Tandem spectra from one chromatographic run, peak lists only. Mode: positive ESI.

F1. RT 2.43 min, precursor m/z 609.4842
mz,intensity
327.2256,999
574.4633,61

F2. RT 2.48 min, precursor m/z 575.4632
mz,intensity
575.4680,999
557.4557,508
546.3472,311
461.3663,169
389.3440,147
443.3473,106
487.2825,98
539.4389,96
543.3953,95
515.3427,87

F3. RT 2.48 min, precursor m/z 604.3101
mz,intensity
604.3116,999
546.3560,334
487.2809,183
322.2112,54
321.2061,33
531.2722,25
542.2588,24
74.0973,20
104.1084,16

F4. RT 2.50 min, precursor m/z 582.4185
mz,intensity
524.3685,999
582.4227,142
184.0736,99
506.3564,76
526.1824,43

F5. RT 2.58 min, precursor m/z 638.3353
mz,intensity
582.2447,999
526.1809,266
581.2402,180
621.3060,116
525.1803,87
337.0232,65
393.0841,58
394.0874,51
470.1188,44

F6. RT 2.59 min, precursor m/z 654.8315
mz,intensity
638.3063,999
637.3026,856
581.2407,421
582.2444,323
525.1787,125
526.1815,68
337.0231,41
393.0847,40

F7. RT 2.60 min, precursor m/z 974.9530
mz,intensity
637.3003,999
659.2833,741
974.9528,621
654.3292,179
638.3038,175
581.2391,129
660.2882,66
639.3080,56

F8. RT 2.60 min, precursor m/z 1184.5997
mz,intensity
531.2721,999
1184.5935,465
548.2979,115
637.3022,70
397.1985,55

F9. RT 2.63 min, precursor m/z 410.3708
mz,intensity
309.2102,999
393.3475,293
410.3740,243
196.1260,153
197.1266,151
369.2312,147
195.1215,124
327.2170,55
133.0864,44

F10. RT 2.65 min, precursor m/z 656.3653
mz,intensity
639.3105,999
583.2484,310
582.2459,82
527.1852,63

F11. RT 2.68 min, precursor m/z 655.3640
mz,intensity
638.3062,999
582.2441,323
526.1815,69
581.2401,55

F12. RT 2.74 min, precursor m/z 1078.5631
mz,intensity
531.2711,999
1078.5625,243
548.2999,82
397.2015,57

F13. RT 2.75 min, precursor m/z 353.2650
mz,intensity
353.2665,999
95.0845,30
127.0828,23
318.2921,22
198.1319,22
252.1297,20
336.1968,17
295.1313,16
280.0863,16
202.9156,13

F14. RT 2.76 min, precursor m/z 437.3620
mz,intensity
437.3618,999
420.2582,185
420.3118,51
88.1100,37
419.2490,34
419.3560,34
256.9587,33
295.1786,28
420.2930,17
391.3555,16

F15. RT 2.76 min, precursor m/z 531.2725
mz,intensity
531.2730,999
119.0863,560
397.2010,113
263.1263,110
133.0650,100
411.1804,69
307.1176,47
235.1469,30

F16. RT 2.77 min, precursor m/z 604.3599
mz,intensity
604.3625,999
74.0984,210
531.2748,132
546.3583,45
119.0868,26
544.3572,20
397.1932,17
546.3389,15
586.4761,14
133.0625,12

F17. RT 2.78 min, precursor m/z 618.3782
mz,intensity
618.3743,999
88.1134,386
531.2758,110
559.1693,43
119.0860,29
88.0768,25

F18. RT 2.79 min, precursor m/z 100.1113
mz,intensity
55.0573,999
100.1144,816
83.0868,681
53.0438,62

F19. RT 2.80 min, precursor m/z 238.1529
mz,intensity
238.1538,999
196.1445,652
84.0819,402
196.1084,372
154.0608,206
221.1526,198
95.0285,173
161.1352,169
151.0796,163
88.1156,146

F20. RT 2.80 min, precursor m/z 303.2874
mz,intensity
303.2888,999
71.0885,516
59.0637,475
57.0751,333
113.1294,329
286.2098,299
285.2228,298
88.1150,290
261.1673,285
227.2363,266

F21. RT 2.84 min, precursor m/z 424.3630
mz,intensity
239.1487,999
407.3333,723
133.0868,265
89.0612,140
151.0947,121
407.2750,85
389.3398,62
389.3247,55

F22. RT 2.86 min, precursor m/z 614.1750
mz,intensity
614.1768,999
317.2682,138
281.2466,132
579.4902,84
555.1614,82
597.5019,64
299.2571,56
263.2335,50
561.4888,34
554.2524,24

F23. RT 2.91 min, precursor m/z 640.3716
mz,intensity
640.3728,999
102.1280,249
543.0815,49
539.2330,46
605.5168,42
101.1086,30
559.5075,30
580.3079,20
429.3315,17
429.3695,17

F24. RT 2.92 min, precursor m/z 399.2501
mz,intensity
399.2469,999
299.1620,335
199.0719,224
338.9687,127
381.3065,97
256.9600,58
381.3234,42
143.0078,41
364.3255,33
59.0695,30

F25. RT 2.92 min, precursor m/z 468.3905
mz,intensity
468.3938,999
283.1740,344
451.3671,133
415.3567,122
433.3727,99
450.3195,85
133.0854,72
296.3210,62
405.3651,52
425.2994,48

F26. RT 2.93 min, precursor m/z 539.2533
mz,intensity
539.2547,999
522.4174,575
521.3758,241
184.0736,231
159.0805,195
504.4085,168
175.0163,85
185.0747,83
231.0757,70
483.1964,70

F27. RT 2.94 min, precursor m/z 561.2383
mz,intensity
561.2359,999
502.2924,57
325.1286,9
543.4844,8
59.0643,7
104.1077,6

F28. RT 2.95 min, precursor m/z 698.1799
mz,intensity
638.1541,999
698.1764,517
594.1656,163
521.1356,133
656.1602,115

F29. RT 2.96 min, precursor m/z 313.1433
mz,intensity
91.0552,999
149.0225,998
313.1458,702
205.0878,442
239.0652,92
65.0384,57

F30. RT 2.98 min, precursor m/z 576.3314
mz,intensity
531.2708,999
576.3284,518
119.0852,279
397.1953,134
263.1272,115
558.4547,72
133.0636,68
411.1801,65

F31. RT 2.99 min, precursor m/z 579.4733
mz,intensity
579.4769,999
561.4802,399
543.4619,194
59.0633,129
562.4654,54
528.2288,35
59.0733,29
88.1183,28
547.4139,18
119.0908,17

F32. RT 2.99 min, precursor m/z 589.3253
mz,intensity
589.3253,999
59.0634,270
531.2759,13

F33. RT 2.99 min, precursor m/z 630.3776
mz,intensity
630.3755,999
531.2734,496
100.1131,160
119.0860,83
397.2037,46
411.1802,32
263.1234,28
307.1162,20
133.0659,20

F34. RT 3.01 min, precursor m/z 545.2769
mz,intensity
435.1684,999
545.2791,370
229.0023,324
183.0408,132
379.1071,105

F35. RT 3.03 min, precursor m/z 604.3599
mz,intensity
604.3597,999
587.3210,463
74.0994,186
531.2642,171
88.1143,64
435.1750,62
546.3463,51
544.3641,51
184.0751,47
586.4772,44

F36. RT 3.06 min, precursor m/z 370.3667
mz,intensity
329.2409,999
88.1134,283
353.3386,96
370.3684,85

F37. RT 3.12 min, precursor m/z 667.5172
mz,intensity
667.5152,999
323.2248,672
607.4930,601
309.2091,159
383.2450,80

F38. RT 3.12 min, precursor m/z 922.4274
mz,intensity
922.4257,999
638.1561,715
594.1624,107
656.1702,65
521.1338,44

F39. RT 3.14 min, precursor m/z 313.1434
mz,intensity
149.0217,999
91.0546,866
313.1427,456
205.0849,284
239.0699,60
123.1150,54
295.3055,50
212.1305,47
271.1322,43

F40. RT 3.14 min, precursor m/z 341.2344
mz,intensity
323.2238,999

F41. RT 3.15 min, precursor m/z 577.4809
mz,intensity
577.4770,999
559.4706,636
405.3773,117
419.3909,51
477.3927,41
391.3609,38
541.4517,33
541.4371,31
463.3760,29
517.3491,28

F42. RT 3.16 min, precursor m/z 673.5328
mz,intensity
329.2417,999
673.5318,535
367.2808,163
613.5001,62
389.2633,61

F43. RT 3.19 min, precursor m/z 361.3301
mz,intensity
163.0770,999
227.2423,679
164.0794,623
57.0720,562
169.2002,498
327.2919,326
105.0381,323
71.0873,323
85.1033,291
344.1637,251

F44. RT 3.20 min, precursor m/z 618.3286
mz,intensity
618.3297,999
559.1672,110
558.1860,19
558.1594,18
559.1346,10
583.4100,9
88.1153,8
577.1185,6
558.3644,6
557.1436,6

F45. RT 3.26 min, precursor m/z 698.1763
mz,intensity
638.1550,999
698.1760,536
594.1681,219
521.1356,136
656.1636,109

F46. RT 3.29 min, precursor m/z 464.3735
mz,intensity
464.3743,999
74.0987,447
447.0986,126
446.3558,120
223.0691,85
429.0670,71
429.0956,65
341.0037,53
88.1136,47
405.2394,46

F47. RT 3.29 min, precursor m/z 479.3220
mz,intensity
88.1128,999
479.3239,729
59.0623,195
89.1153,160
443.3761,51
88.0783,45

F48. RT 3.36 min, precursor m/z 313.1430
mz,intensity
149.0214,999
91.0544,781
313.1401,550
205.0866,385
296.2269,54

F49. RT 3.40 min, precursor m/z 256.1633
mz,intensity
163.0755,999
239.1465,668
105.0330,393
239.1289,367
154.9776,348
113.9493,194
214.1581,187
197.0923,165
154.0908,155
133.0884,141

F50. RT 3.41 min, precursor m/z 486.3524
mz,intensity
88.1146,999
486.3477,873
469.3910,489
445.2662,340
469.3515,210
433.3946,134
385.2233,127
426.0348,67
325.2177,58

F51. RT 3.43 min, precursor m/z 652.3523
mz,intensity
652.3522,999
88.1135,170
635.3601,39
616.1713,37
593.3878,29
447.3042,25
616.1847,16
635.2808,15
88.0773,15
592.1644,14

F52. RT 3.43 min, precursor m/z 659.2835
mz,intensity
659.2885,999
618.1916,108
617.1850,16
574.3664,11
553.2599,11
615.2265,9
474.2705,8
642.4514,7
623.4370,7
599.4128,7

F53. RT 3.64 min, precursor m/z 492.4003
mz,intensity
102.1284,999
492.4066,672
475.2961,489
363.1696,281
419.2351,223
307.1064,143
433.2688,117
251.0437,106
101.1138,81
100.1138,58

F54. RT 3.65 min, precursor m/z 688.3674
mz,intensity
688.3643,999
671.3356,674
551.2839,442
503.3011,339
431.2287,323
391.2802,254
549.2672,239
285.1667,104
105.0684,88
626.4166,87

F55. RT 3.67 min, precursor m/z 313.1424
mz,intensity
149.0223,999
91.0559,813
313.1445,486
205.0861,253
239.0716,139
257.2675,84
256.2598,84

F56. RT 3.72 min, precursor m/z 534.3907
mz,intensity
534.3862,999
88.1134,330
439.1320,175
517.2365,94
397.0455,60
517.3184,34
516.3654,34
447.3933,24
439.1067,24
397.0286,17

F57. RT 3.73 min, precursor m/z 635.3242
mz,intensity
635.3245,999
579.2629,183
523.2024,167
467.1382,138
618.1741,105
618.2015,45
163.1128,44
335.1799,34
599.4112,33
271.2047,33

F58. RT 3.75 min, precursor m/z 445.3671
mz,intensity
445.3620,999
417.1503,96
427.3599,90
147.0182,80
165.0943,40
428.3138,39
203.1409,27
428.3041,26
410.3670,25
167.0664,16

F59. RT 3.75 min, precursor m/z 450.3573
mz,intensity
59.0640,999
415.3600,250
341.0466,211
60.0824,169
281.0523,165
391.2906,129
149.0208,110
254.1801,104
60.0652,57
88.1128,54

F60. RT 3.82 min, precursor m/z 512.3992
mz,intensity
495.3693,999
421.3671,968
327.2001,924
467.3703,576
379.3570,554
477.3576,522
449.3611,391
133.0858,210
431.3534,179
407.3530,153

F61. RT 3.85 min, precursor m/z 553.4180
mz,intensity
553.4210,999
517.4513,80
499.4575,61
518.4620,58
540.6948,58
59.0646,50
493.3284,47
184.0727,46
535.4954,37
493.3490,33

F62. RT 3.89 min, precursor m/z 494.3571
mz,intensity
494.3613,999
322.3458,247
340.3557,113
477.4122,85
476.3518,55
228.9998,45
102.1283,43
420.3251,37
420.3028,34
459.3781,33

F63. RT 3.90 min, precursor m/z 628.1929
mz,intensity
371.1007,999
355.0695,838
628.1888,694
445.1199,259
223.0630,208
266.9991,187
281.0499,176
341.0180,156
429.0893,133
297.0819,86

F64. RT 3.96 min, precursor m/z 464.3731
mz,intensity
464.3724,999
74.0984,866
447.2868,49
429.3303,40

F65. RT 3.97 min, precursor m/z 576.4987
mz,intensity
559.4703,999
279.2311,207
541.4586,168
523.4484,65

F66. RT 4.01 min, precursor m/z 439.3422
mz,intensity
439.3464,999
351.3222,354
398.2929,271
422.3465,149
333.3138,133
286.1715,123
422.2870,90
421.4029,90
315.2977,77
240.1538,68

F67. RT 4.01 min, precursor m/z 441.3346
mz,intensity
441.3351,999
383.3134,36
406.3739,30
214.9911,22
88.1143,21
272.2054,18
383.2955,14
382.1814,14
424.2965,8

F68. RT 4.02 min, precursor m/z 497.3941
mz,intensity
415.2699,999
462.4154,843
441.2537,824
462.3866,633
184.0715,598
413.2676,399
59.0603,226

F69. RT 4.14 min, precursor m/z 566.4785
mz,intensity
369.3504,999
88.1129,204
479.3702,51
548.3724,43

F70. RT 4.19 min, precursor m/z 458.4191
mz,intensity
88.1131,999
458.4164,935
398.2955,123
423.3242,87
423.3757,81
441.3355,51
391.3515,47
441.2910,43
441.3667,43
132.1392,42

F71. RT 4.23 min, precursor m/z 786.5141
mz,intensity
786.5156,999
184.0734,163
337.2701,62
59.0645,49
335.2570,47
742.3959,25
769.4931,19
726.3809,16
88.1147,13
768.5387,12

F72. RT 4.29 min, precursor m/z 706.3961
mz,intensity
706.3923,999
415.2955,186
88.1137,166
413.2630,83
414.2988,72
671.5510,71
184.0736,58
316.1858,54
646.1482,35
689.5494,32

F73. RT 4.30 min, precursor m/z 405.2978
mz,intensity
405.3037,999
149.0229,447
261.1416,164
293.1779,123
71.0874,110
279.1613,71
275.1700,66
85.1022,65
57.0718,63
113.1330,63

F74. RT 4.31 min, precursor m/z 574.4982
mz,intensity
557.4718,999
574.4922,939
437.4365,833
465.4279,523
557.4412,370
419.4195,323
539.4544,289
349.3421,97
401.4093,87
521.4517,85

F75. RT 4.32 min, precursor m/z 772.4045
mz,intensity
699.3144,999
755.3804,448
772.4047,364
579.2614,101
643.2574,71
283.1662,47

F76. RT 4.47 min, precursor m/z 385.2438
mz,intensity
385.2456,999
344.3481,176
273.1176,145
160.9956,117
368.3717,97
59.0628,79
102.0149,53
368.2774,47
368.1799,47
367.3484,36

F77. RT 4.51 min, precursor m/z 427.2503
mz,intensity
427.2508,999
179.0016,263
164.9875,112
247.0630,99
261.0778,73
180.9825,30
89.1181,25
329.1375,19
410.4280,16
262.9777,13

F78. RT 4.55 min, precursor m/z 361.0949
mz,intensity
361.0944,999
223.0517,211
305.0340,187
279.1175,124
164.0789,111
159.0823,79
249.0735,75
163.0745,69
229.0035,64
147.0222,57

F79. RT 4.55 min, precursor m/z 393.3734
mz,intensity
149.0227,999
150.0259,975
151.0277,700
393.3678,630
109.1015,311
281.1620,260
280.1620,146
168.0355,126
167.0350,114
267.2649,101

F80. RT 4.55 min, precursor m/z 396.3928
mz,intensity
396.3951,999
59.0626,924
379.3580,160
319.1925,73
239.1511,63
57.0687,62
109.1012,57

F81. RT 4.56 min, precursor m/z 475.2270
mz,intensity
419.1645,999
475.2250,545
418.1618,233
147.0210,67
363.1011,67
417.1570,60
362.0945,57
363.1912,46
361.0970,44

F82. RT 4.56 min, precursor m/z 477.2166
mz,intensity
417.1585,999
335.1763,488
361.0954,357
279.1146,252
271.2057,170
223.0518,155
305.0345,150
215.1424,119
477.2149,66

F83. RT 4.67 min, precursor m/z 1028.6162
mz,intensity
621.3068,999
638.3338,390
1028.6084,147
565.2449,79
509.1847,46

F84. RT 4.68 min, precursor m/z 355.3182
mz,intensity
338.3472,999
337.3129,696
338.2737,165
338.3074,165
267.2696,146
102.0889,120
355.3215,112
321.3133,107
57.0689,90
55.0592,88

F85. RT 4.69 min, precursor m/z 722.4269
mz,intensity
621.3085,999
722.4211,847
102.1289,247
509.1843,87
565.2450,58

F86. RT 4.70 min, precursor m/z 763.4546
mz,intensity
143.1540,999
703.2979,572
143.1175,564
722.2418,173
643.2938,173
616.1750,148
621.3118,77

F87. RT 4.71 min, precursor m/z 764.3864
mz,intensity
621.3077,999
143.1538,247
663.3165,216
704.3036,171
143.1178,140
509.1780,125
565.2488,120
644.2969,62
144.1565,53
144.1368,49

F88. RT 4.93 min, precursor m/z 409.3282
mz,intensity
149.0231,999
392.2891,760
150.0261,503
409.3279,329
168.0367,153
167.0307,135
280.1628,116
391.3050,68
71.0895,66
177.0960,48

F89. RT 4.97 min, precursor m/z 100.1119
mz,intensity
100.1144,999
55.0580,896
83.0875,748
53.0429,37

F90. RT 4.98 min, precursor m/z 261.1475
mz,intensity
98.9751,999
139.9983,486
201.0238,453
141.0062,351
99.9818,298
226.1760,229
159.0361,192
201.0650,173
140.9864,145
160.0329,135

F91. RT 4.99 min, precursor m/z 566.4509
mz,intensity
566.4519,999
549.3105,700
493.2510,124
437.1871,123
399.2869,69
104.1074,44

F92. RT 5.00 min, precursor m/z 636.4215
mz,intensity
619.2928,999
636.4126,367
563.2291,100
88.1137,62
257.1895,45
563.2507,45

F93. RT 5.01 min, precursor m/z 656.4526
mz,intensity
639.4222,999
656.4537,622
119.0857,219
615.1849,64
639.2899,46

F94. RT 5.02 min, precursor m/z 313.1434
mz,intensity
149.0225,999
91.0554,640
313.1422,481
205.0845,316
121.0336,43

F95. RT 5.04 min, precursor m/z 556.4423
mz,intensity
556.4379,999
371.2276,317
539.4216,104
133.0846,89
177.1110,44
89.0609,35
521.4814,28
327.2065,28
503.4758,18
221.1382,15

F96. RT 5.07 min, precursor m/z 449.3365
mz,intensity
449.3417,999
59.0619,872
366.2076,50
350.3475,35

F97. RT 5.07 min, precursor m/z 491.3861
mz,intensity
491.3830,999
59.0629,210
100.1104,132
101.1133,112
408.2232,28
357.2893,26

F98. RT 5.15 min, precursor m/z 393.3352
mz,intensity
393.3317,999
149.0227,808
150.0267,707
151.0278,455
167.0337,146
310.1446,102
113.1345,73
88.1198,71
347.1558,54
262.1525,47

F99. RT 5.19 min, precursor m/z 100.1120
mz,intensity
55.0578,999
100.1142,892
83.0873,879

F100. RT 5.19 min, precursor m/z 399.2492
mz,intensity
399.2537,999
299.1611,213
199.0717,201
381.2939,97
381.3185,72
59.0647,50
338.9693,34
173.0945,30
211.1512,27
358.2526,26

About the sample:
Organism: Homo sapiens
Method: positive mode
Clinical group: Sudden Infant Death Syndrome
Material: postmortem serum
Data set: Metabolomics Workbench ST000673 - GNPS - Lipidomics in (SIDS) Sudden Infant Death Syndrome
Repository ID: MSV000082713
